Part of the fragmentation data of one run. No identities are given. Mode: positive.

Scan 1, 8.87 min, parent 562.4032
88.1129 [261]
102.1276 [13]
121.0652 [38]
163.0779 [29]
413.2889 [17]
433.3479 [12]
433.3682 [87]
465.3868 [26]
489.4274 [15]
545.4742 [16]
545.5122 [12]
562.4015 [999]

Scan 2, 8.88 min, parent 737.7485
88.1139 [546]
264.2690 [69]
614.6227 [30]
632.6332 [399]
650.6425 [163]
737.7475 [999]

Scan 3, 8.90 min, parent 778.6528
193.0183 [25]
221.0482 [104]
425.3278 [52]
461.2896 [43]
473.3296 [182]
575.5032 [30]
672.6233 [48]
713.5884 [31]
725.5996 [85]
743.6192 [617]
761.6358 [81]
778.6567 [999]

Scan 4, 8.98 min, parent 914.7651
88.1133 [27]
593.5137 [29]
597.4879 [28]
599.5025 [123]
601.5193 [25]
813.6134 [16]
832.5750 [45]
879.7410 [372]
897.7499 [49]
914.7706 [999]

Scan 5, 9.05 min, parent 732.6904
88.1128 [137]
133.0848 [14]
175.0987 [6]
177.1109 [13]
184.0740 [61]
193.0170 [11]
264.2688 [8]
367.3316 [17]
369.3483 [16]
370.3385 [7]
370.3567 [7]
371.3592 [9]
383.3299 [10]
385.3435 [8]
411.3457 [7]
445.2980 [11]
463.3093 [11]
547.3297 [57]
591.5530 [9]
646.6259 [13]
646.6530 [15]
664.6509 [12]
674.6233 [7]
697.5825 [7]
714.6248 [7]
715.5207 [11]
715.5831 [42]
732.6959 [999]

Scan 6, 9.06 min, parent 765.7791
102.1285 [383]
264.2669 [36]
265.2716 [20]
446.3651 [18]
580.5314 [88]
630.6489 [20]
646.6477 [93]
647.6518 [45]
648.6542 [144]
664.6543 [45]
665.6632 [16]
666.6578 [23]
666.6769 [37]
680.6201 [68]
765.7776 [999]

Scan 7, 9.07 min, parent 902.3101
88.1124 [468]
686.6199 [52]
787.6083 [84]
840.1567 [86]
842.5394 [58]
842.5507 [202]
842.5865 [240]
884.5434 [89]
902.3232 [999]

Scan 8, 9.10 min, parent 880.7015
184.0731 [24]
337.2735 [26]
339.2903 [11]
490.3875 [21]
559.4308 [24]
561.4537 [46]
569.4585 [25]
621.4864 [266]
623.5037 [250]
625.5160 [15]
863.6752 [39]
880.7051 [999]

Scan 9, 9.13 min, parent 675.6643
360.3520 [256]
640.6267 [999]
675.6640 [106]

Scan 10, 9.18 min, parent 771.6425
59.0629 [44]
114.0661 [223]
114.0921 [116]
352.2157 [381]
360.3532 [90]
413.2647 [44]
431.2842 [402]
491.2976 [145]
611.8803 [86]
640.6294 [378]
651.5130 [45]
681.6279 [43]
689.5858 [41]
706.4764 [46]
711.5605 [999]
753.5673 [235]

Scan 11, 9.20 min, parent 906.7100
311.2584 [19]
337.2748 [24]
561.4512 [48]
585.4523 [22]
587.4668 [46]
595.4718 [212]
597.4900 [31]
619.4746 [17]
621.4866 [114]
623.5031 [51]
647.5028 [403]
889.5790 [18]
889.6924 [102]
906.7191 [999]

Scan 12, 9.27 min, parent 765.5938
88.1133 [277]
580.5372 [54]
660.6669 [222]
678.6757 [84]
680.6210 [866]
703.6063 [47]
765.5941 [999]

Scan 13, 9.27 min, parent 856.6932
184.0724 [42]
313.2730 [15]
535.4391 [11]
537.4568 [21]
543.4466 [7]
545.4565 [57]
569.4579 [10]
575.5101 [10]
597.4901 [115]
599.5032 [59]
625.5188 [55]
673.5172 [21]
680.6143 [15]
761.5048 [170]
773.5358 [80]
791.5529 [131]
796.5191 [10]
796.5497 [10]
797.5070 [15]
821.6002 [30]
821.6348 [7]
839.6635 [30]
856.7007 [999]

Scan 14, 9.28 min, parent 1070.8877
413.2653 [762]
663.4485 [35]
680.6203 [834]
1070.8903 [999]

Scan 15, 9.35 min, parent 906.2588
207.0318 [12]
221.0838 [35]
266.9985 [9]
281.0509 [43]
295.1027 [13]
341.0174 [53]
355.0698 [130]
415.0356 [13]
429.0885 [190]
503.1071 [17]
889.2296 [15]
906.2570 [999]

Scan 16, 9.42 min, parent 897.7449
102.1285 [13]
184.0724 [17]
600.5076 [6]
603.5341 [8]
615.4987 [13]
623.5042 [11]
624.5042 [26]
638.5245 [10]
641.5151 [5]
810.5998 [120]
880.6878 [8]
897.7434 [999]

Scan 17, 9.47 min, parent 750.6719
88.1130 [422]
549.4811 [20]
715.6033 [29]
750.6739 [999]

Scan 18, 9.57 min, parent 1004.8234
88.1135 [49]
919.6664 [30]
919.6903 [46]
922.6783 [81]
946.6948 [600]
1004.8087 [999]

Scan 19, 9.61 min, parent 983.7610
59.0635 [11]
221.0824 [9]
281.0514 [18]
282.0500 [10]
283.0517 [9]
341.0215 [10]
355.0738 [13]
357.0695 [8]
429.0929 [11]
430.0833 [14]
431.0837 [13]
504.1080 [9]
505.1018 [12]
506.1076 [12]
657.4938 [10]
966.7390 [201]
983.7545 [999]

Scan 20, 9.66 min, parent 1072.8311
100.1127 [21]
369.3498 [18]
663.4637 [16]
682.6219 [23]
921.6584 [21]
935.5549 [63]
971.7052 [179]
972.7259 [43]
987.6770 [398]
990.6857 [30]
1012.6711 [56]
1054.9146 [47]
1055.7061 [21]
1072.8287 [999]

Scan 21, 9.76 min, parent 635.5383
217.1900 [65]
249.1828 [140]
369.3519 [999]
591.5408 [71]
617.5037 [60]
635.5414 [966]

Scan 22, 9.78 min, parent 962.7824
88.1131 [79]
337.2805 [5]
339.2906 [15]
599.5024 [12]
615.4966 [7]
617.5059 [14]
623.5042 [19]
625.5138 [114]
627.5317 [40]
639.5025 [12]
641.5061 [21]
647.5012 [46]
649.5180 [69]
651.5364 [101]
653.5446 [8]
663.4982 [8]
675.5283 [11]
927.7886 [5]
945.7495 [41]
945.8123 [12]
962.7912 [999]

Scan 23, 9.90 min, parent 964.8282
88.1136 [115]
601.5124 [17]
615.5062 [11]
617.5089 [6]
625.5157 [10]
629.5367 [6]
649.5228 [12]
651.5286 [45]
653.5459 [108]
947.7582 [26]
947.7849 [13]
964.8224 [999]

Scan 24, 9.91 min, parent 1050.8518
100.1117 [28]
184.0728 [29]
624.4976 [7]
729.4971 [6]
794.6722 [7]
796.6808 [7]
937.5554 [8]
949.7183 [21]
965.6895 [39]
990.6896 [8]
997.6616 [6]
1032.9586 [30]
1047.4557 [8]
1047.5386 [8]
1050.8512 [999]

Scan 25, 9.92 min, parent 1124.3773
88.1121 [120]
184.0737 [23]
923.7015 [23]
950.7213 [222]
951.7395 [104]
973.7332 [35]
1064.6541 [12]
1124.3627 [999]

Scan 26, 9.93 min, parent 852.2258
546.7562 [14]
547.7687 [223]
548.7736 [192]
549.7761 [97]
550.7627 [17]
611.8779 [167]
612.8859 [112]
613.8943 [15]
816.6733 [12]
852.2250 [999]

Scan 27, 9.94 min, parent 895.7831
267.2106 [51]
285.2205 [69]
313.2737 [57]
337.2731 [69]
573.4873 [225]
574.4906 [384]
575.5023 [629]
576.5056 [999]
596.4753 [69]
597.4869 [127]
598.4897 [262]
600.5054 [45]
621.4860 [133]
622.4904 [300]
623.5025 [74]
624.5051 [173]
860.7182 [48]
878.7300 [521]

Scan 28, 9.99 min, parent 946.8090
201.1631 [46]
203.1790 [53]
269.2244 [62]
285.2199 [41]
287.2350 [61]
313.2508 [77]
337.2742 [103]
339.2885 [174]
340.2923 [142]
341.2957 [52]
597.4870 [61]
599.5014 [613]
600.5043 [109]
601.5120 [285]
622.4884 [41]
623.4994 [355]
624.5056 [629]
625.5115 [999]
626.5212 [511]
627.5253 [577]
646.4885 [93]
647.4978 [233]
649.5163 [784]
651.5311 [118]
911.7372 [93]
929.7534 [984]
943.7591 [67]

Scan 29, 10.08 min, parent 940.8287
88.1128 [115]
339.2899 [13]
603.5375 [19]
605.5482 [11]
617.5186 [11]
619.5284 [20]
625.5168 [158]
627.5333 [60]
629.5459 [41]
923.7671 [26]
940.8241 [999]

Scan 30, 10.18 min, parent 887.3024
581.8336 [241]
582.8383 [406]
583.8400 [19]
613.8903 [95]
614.8933 [230]
887.3000 [999]

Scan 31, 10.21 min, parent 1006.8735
88.1138 [7]
100.1144 [18]
101.1160 [7]
102.1290 [139]
430.3784 [8]
623.5067 [10]
625.5213 [7]
1003.5782 [9]
1006.8729 [999]

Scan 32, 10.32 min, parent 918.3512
612.8841 [155]
613.8896 [886]
614.8961 [156]
918.3489 [999]

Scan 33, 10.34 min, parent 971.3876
74.0977 [29]
88.1127 [168]
89.1182 [60]
331.2613 [19]
575.4828 [49]
601.5154 [31]
666.6296 [26]
845.5327 [22]
846.5505 [52]
853.7547 [37]
876.5840 [38]
888.6240 [23]
903.7453 [31]
971.3910 [999]

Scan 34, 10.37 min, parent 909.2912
603.8418 [6]
604.8346 [94]
605.8353 [142]
606.8474 [112]
607.8516 [101]
608.8607 [95]
609.8597 [73]
610.8665 [48]
611.8740 [46]
612.8851 [32]
613.9030 [6]
909.2924 [999]

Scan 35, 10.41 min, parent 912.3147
606.8461 [33]
607.8530 [342]
608.8596 [401]
609.8658 [367]
610.8725 [284]
611.8782 [200]
612.8848 [129]
613.8901 [53]
912.3126 [999]

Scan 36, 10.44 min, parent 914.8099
590.5197 [16]
591.5287 [40]
592.5334 [105]
593.5380 [97]
608.8604 [24]
609.8646 [281]
610.8698 [399]
611.8759 [324]
612.8837 [179]
613.8859 [75]
614.5175 [20]
615.5238 [34]
617.5413 [18]
626.5197 [30]
627.5231 [28]
896.8641 [150]
897.7786 [60]
914.8041 [999]

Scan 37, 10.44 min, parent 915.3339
609.8653 [79]
610.8695 [552]
611.8760 [572]
612.8821 [418]
613.8877 [178]
614.8921 [27]
915.3272 [999]

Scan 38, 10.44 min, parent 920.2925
613.8899 [371]
614.8934 [899]
615.8964 [999]
616.8969 [56]

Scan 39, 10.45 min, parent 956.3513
59.0639 [50]
626.5151 [36]
651.5317 [46]
673.5198 [33]
956.3587 [999]

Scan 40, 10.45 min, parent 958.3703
59.0632 [42]
611.8741 [24]
653.5127 [11]
654.6111 [18]
674.4975 [15]
676.5261 [7]
898.5925 [6]
956.7578 [6]
958.3673 [999]

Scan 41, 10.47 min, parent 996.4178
83.0837 [107]
88.1135 [493]
100.1139 [559]
102.1294 [999]
264.2627 [82]
295.1089 [144]
627.5358 [252]
719.5541 [90]
923.2653 [153]
923.3146 [204]
978.5674 [105]
978.6823 [210]
979.7141 [699]

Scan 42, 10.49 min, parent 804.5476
184.0768 [36]
317.1801 [31]
343.1998 [21]
369.3505 [19]
400.1978 [23]
413.2675 [86]
414.2672 [66]
414.2856 [45]
621.4839 [65]
717.5955 [17]
719.5721 [353]
722.5865 [39]
722.6064 [15]
745.4677 [31]
745.4893 [16]
745.5440 [76]
786.8105 [52]
787.8270 [41]
804.5497 [999]

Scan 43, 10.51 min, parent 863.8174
561.4897 [173]
562.4899 [363]
563.5031 [193]
564.5051 [399]
565.5172 [512]
566.5212 [999]
575.4998 [430]
576.5045 [783]
577.5192 [103]
578.5199 [208]
589.5175 [392]
590.5214 [908]
591.5351 [42]
592.5394 [57]
603.5342 [169]
604.5361 [421]
605.5482 [43]
606.5535 [121]
846.7614 [71]

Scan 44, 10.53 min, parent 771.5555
343.1926 [505]
369.3509 [151]
403.2167 [25]
771.5538 [999]

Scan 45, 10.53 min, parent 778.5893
116.1431 [471]
193.0173 [27]
221.0451 [123]
237.0424 [26]
473.3254 [132]
617.1890 [19]
696.5444 [50]
696.5730 [372]
696.6017 [120]
713.5505 [20]
725.6085 [20]
731.5754 [41]
743.5770 [31]
743.6266 [468]
760.6365 [47]
761.6107 [63]
778.5852 [999]

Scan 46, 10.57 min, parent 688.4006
89.0607 [49]
133.0905 [167]
177.1108 [161]
221.1317 [71]
243.2079 [128]
367.3342 [74]
369.3520 [999]
397.2239 [69]
415.2458 [53]
483.3642 [57]
503.2974 [927]
653.4585 [165]
671.4821 [179]
671.5901 [201]

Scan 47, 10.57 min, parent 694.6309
369.3501 [164]
370.3544 [539]
371.3571 [999]
372.3611 [741]
373.3644 [186]
579.5320 [644]
677.6038 [53]
694.6295 [708]

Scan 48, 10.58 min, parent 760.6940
88.0763 [67]
88.1129 [729]
184.0721 [729]
760.6875 [999]

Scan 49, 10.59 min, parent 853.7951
425.1970 [15]
551.4965 [47]
552.5017 [63]
553.5078 [106]
554.5112 [82]
577.5134 [37]
578.5209 [107]
579.5247 [238]
580.5277 [202]
582.5489 [14]
607.5504 [10]
608.5672 [22]
695.5670 [71]
853.7904 [999]

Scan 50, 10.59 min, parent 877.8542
575.5017 [291]
576.5046 [479]
577.5159 [758]
578.5187 [999]
579.5319 [272]
580.5350 [432]
603.5317 [640]
604.5353 [947]
860.7759 [117]

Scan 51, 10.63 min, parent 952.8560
269.2268 [50]
287.2359 [85]
313.2528 [58]
339.2893 [90]
341.3036 [58]
579.5313 [55]
603.5328 [67]
605.5497 [764]
607.5676 [56]
623.5040 [121]
625.5184 [116]
627.5312 [333]
629.5478 [400]
631.5643 [999]
633.5819 [147]
646.9493 [48]
647.9547 [65]
648.6561 [41]
651.5328 [421]
653.5491 [369]
655.5654 [115]
679.5670 [64]
917.7922 [44]
935.8049 [579]

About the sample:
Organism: Rattus norvegicus
Time: 4 week of age
Treatment: untrained control
Strain: low capacity runner (LCR)
Method: RP LC-QTOF
Sex: Male
Material: plasma
Project: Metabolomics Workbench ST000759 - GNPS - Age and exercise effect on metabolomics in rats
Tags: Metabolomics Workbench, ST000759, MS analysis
